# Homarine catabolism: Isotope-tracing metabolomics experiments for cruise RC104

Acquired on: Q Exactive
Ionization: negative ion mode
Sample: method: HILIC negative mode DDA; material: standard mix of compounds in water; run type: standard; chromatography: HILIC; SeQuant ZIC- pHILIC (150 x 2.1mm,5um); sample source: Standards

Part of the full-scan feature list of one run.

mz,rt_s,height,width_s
212.1307,205,4.2e4,18
94.0034,205,1.9e4,40
85.0394,205,1.1e4,21
62.9946,207,6.4e4,7
114.0184,207,5.1e4,18
96.0078,207,3.3e4,14
84.0272,207,1.9e4,33
115.0290,207,1.4e4,16
106.0478,207,1.3e4,22
143.0703,208,1.7e4,51
61.0023,209,2.1e4,24
312.0110,209,1.2e4,18
215.0821,210,2.2e4,16
209.0428,210,1.9e4,46
235.9533,210,1.3e4,27
162.0663,211,6.4e4,27
212.2369,211,4.0e4,9
160.0619,211,3.3e4,36
160.0507,211,3.2e4,6
108.0384,211,3.2e4,26
187.0618,211,2.6e4,28
139.0502,211,2.2e4,19
110.0235,211,1.8e4,27
174.0664,211,1.8e4,26
132.0291,211,1.4e4,10
250.0365,211,1.3e4,12
117.0446,211,1.3e4,13
143.0353,211,1.2e4,10
176.0458,211,1.1e4,10
212.8755,213,1.6e4,12
132.8667,213,1.2e4,23
66.0085,214,4.2e4,17
69.0082,214,2.8e4,27
207.9444,214,2.6e4,52
125.0709,214,2.1e4,35
148.0618,214,1.9e4,21
115.0137,214,1.8e4,8
137.0710,214,1.5e4,19
61.0207,214,1.4e4,31
236.1245,214,1.3e4,8
211.2799,215,4.7e4,15
100.0109,215,4.0e4,34
84.0190,215,1.8e4,44
337.3304,215,1.7e4,18
265.1574,215,1.2e4,30
135.0348,215,1.0e4,17
113.0596,217,2.8e4,12
272.0185,217,2.2e4,79
85.0394,218,1.3e4,15
133.9436,218,1.1e4,29
100.0027,218,1.1e4,22
151.0503,218,1.1e4,8
121.0283,219,6.2e4,5
474.2859,219,1.6e4,17
141.0003,221,6.6e4,25
135.0431,221,2.7e4,28
312.0689,221,2.3e4,32
132.0372,221,1.8e4,34
251.0976,221,1.6e4,30
222.9143,221,1.3e4,9
160.0142,221,1.2e4,36
157.0109,221,1.1e4,14
212.0172,222,3.8e4,27
272.0764,222,2.7e4,33
133.0395,222,1.8e4,5
61.0035,222,1.8e4,9
182.9305,222,1.3e4,31
61.0071,222,1.3e4,14
109.0759,222,1.1e4,43
273.9168,223,1.8e4,24
167.9517,223,1.4e4,38
294.1791,223,1.2e4,36
138.9093,223,1.0e4,17
212.0256,224,1.6e4,58
94.9735,224,1.1e4,49
205.0713,224,1.1e4,10
77.9683,226,1.2e4,38
98.9656,226,1.1e4,44
157.0509,227,5.6e4,7
138.9404,227,2.0e4,8
212.0323,227,1.1e4,17
171.0191,227,1.1e4,21
212.1173,227,1.1e4,12
334.0769,228,2.8e4,30
133.0395,228,1.6e4,8
95.9845,228,1.5e4,19
61.0046,228,1.5e4,47
212.1243,228,1.3e4,22
61.9913,228,1.3e4,16
238.1274,230,1.9e4,41
199.0730,230,1.4e4,21
62.9929,230,1.2e4,13
212.0258,231,1.6e4,27
157.0512,233,6.8e4,8
161.0823,233,3.5e4,22
107.0368,233,3.3e4,13
216.0885,233,2.8e4,40
173.0461,233,2.8e4,7
158.0462,233,2.2e4,45
135.0301,233,2.1e4,9
